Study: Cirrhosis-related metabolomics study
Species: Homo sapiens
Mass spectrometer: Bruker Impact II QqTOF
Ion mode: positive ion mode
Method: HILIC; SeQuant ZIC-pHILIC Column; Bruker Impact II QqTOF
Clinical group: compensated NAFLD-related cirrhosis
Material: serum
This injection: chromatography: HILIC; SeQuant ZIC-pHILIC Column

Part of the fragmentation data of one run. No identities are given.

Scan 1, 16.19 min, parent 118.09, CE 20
#MZ|RelativeIntensity
118.09|100

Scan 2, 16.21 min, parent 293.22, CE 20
#MZ|RelativeIntensity
147.12|100
130.09|43
84.08|24
148.12|6
131.10|3
129.11|2

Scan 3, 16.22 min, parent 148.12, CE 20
#MZ|RelativeIntensity
84.08|100
130.09|17
85.09|6
67.06|3

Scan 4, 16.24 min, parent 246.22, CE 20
#MZ|RelativeIntensity
246.21|100

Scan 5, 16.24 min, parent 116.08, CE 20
#MZ|RelativeIntensity
70.07|100

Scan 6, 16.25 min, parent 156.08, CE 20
#MZ|RelativeIntensity
110.08|100
98.98|33

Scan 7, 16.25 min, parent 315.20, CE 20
#MZ|RelativeIntensity
169.10|100

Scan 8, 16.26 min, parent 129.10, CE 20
#MZ|RelativeIntensity
84.08|100
85.09|5

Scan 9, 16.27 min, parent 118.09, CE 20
#MZ|RelativeIntensity
118.09|100

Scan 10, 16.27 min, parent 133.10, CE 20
#MZ|RelativeIntensity
70.07|100
85.09|84
116.07|55

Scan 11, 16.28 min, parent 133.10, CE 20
#MZ|RelativeIntensity
70.07|100
85.09|41

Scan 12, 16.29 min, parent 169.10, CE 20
#MZ|RelativeIntensity
124.09|100
